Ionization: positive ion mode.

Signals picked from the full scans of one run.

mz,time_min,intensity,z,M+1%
722.387,4.02,8.0e3,-,-
847.170,4.02,5.0e3,-,-
992.714,4.03,7.9e3,-,-
748.311,4.03,4.0e3,-,-
977.038,4.03,3.9e3,-,-
794.275,4.03,1.5e4,-,-
756.545,4.03,1.3e4,-,-
836.076,4.04,1.3e4,-,-
934.496,4.04,6.4e3,-,-
366.139,4.04,1.6e4,1,15
836.181,4.04,1.1e4,-,-
609.327,4.04,7.7e3,1,40
512.197,4.04,4.2e3,-,-
274.090,4.04,3.3e3,-,-
324.141,4.04,2.8e3,-,-
414.337,4.05,1.1e4,-,-
808.585,4.05,4.1e3,-,-
512.201,4.05,3.9e3,-,-
638.346,4.05,3.0e3,-,-
903.985,4.05,4.4e3,-,-
478.298,4.06,1.7e4,-,-
797.431,4.06,6.4e3,-,-
662.185,4.06,4.5e3,-,-
239.962,4.06,4.3e3,-,-
842.039,4.07,5.7e3,-,-
274.093,4.07,3.4e3,-,-
788.620,4.07,3.4e3,-,-
762.594,4.07,3.1e3,-,-
841.280,4.08,1.1e4,-,-
846.953,4.08,9.6e3,-,-
847.284,4.08,6.3e3,-,-
846.780,4.08,6.0e3,3,160
804.922,4.08,4.2e3,-,-
986.062,4.08,3.6e3,-,-
847.611,4.08,4.3e3,-,-
858.467,4.09,3.1e3,-,-
948.815,4.09,8.6e3,-,-
239.966,4.09,4.8e3,-,-
884.967,4.09,3.5e3,-,-
690.890,4.10,5.3e3,-,-
916.283,4.10,4.9e3,-,-
804.807,4.10,4.2e3,-,-
371.155,4.10,2.8e3,-,-
805.065,4.10,7.1e3,-,-
890.764,4.10,5.5e3,-,-
609.330,4.12,8.9e3,1,37
803.291,4.12,6.6e3,-,-
995.834,4.12,4.9e3,-,-
848.020,4.12,3.7e3,-,-
989.346,4.12,5.3e3,3,156
296.118,4.13,6.1e3,-,-
989.513,4.13,6.0e3,3,104
989.677,4.13,5.6e3,3,108
848.728,4.13,3.4e3,-,-
853.865,4.13,3.3e3,-,-
299.110,4.14,4.9e3,-,-
882.467,4.14,4.8e3,-,-
993.524,4.14,4.0e3,-,-
884.626,4.14,3.1e3,-,-
898.109,4.14,2.9e3,-,-
988.708,4.14,6.4e3,-,-
722.295,4.14,4.5e3,-,-
772.419,4.15,3.3e3,-,-
992.587,4.16,4.9e3,-,-
721.433,4.16,5.5e3,-,-
589.303,4.16,3.9e3,-,-
804.307,4.17,2.8e3,-,-
96.961,4.19,2.9e3,-,-
213.144,4.20,3.9e3,-,-
774.914,4.20,3.8e3,-,-
357.137,4.21,4.3e3,-,-
493.165,4.21,3.3e3,-,-
449.201,4.21,3.1e3,-,-
841.391,4.23,4.4e3,-,-
261.110,4.23,4.0e3,-,-
934.325,4.23,3.6e3,-,-
218.148,4.23,2.9e3,-,-
796.959,4.24,4.1e3,-,-
126.994,4.24,3.0e3,-,-
307.179,4.25,2.9e3,-,-
355.263,4.25,4.8e3,-,-
247.244,4.27,1.6e4,-,-
851.873,4.27,4.3e3,-,-
786.597,4.28,4.0e3,-,-
439.164,4.28,3.6e3,-,-
479.142,4.28,2.1e4,1,20
292.073,4.28,3.9e3,-,-
319.096,4.29,2.3e4,1,21
290.072,4.29,7.9e3,-,-
929.223,4.29,4.2e3,-,-
398.341,4.29,2.2e4,1,26
202.215,4.29,8.3e3,-,-
760.584,4.29,5.9e3,-,-
851.709,4.29,4.4e3,-,-
803.293,4.30,3.8e3,-,-
761.590,4.31,3.9e3,-,-
257.979,4.31,3.3e3,-,-
353.228,4.31,4.6e3,-,-
126.994,4.31,3.0e3,-,-
262.110,4.32,3.7e3,-,-
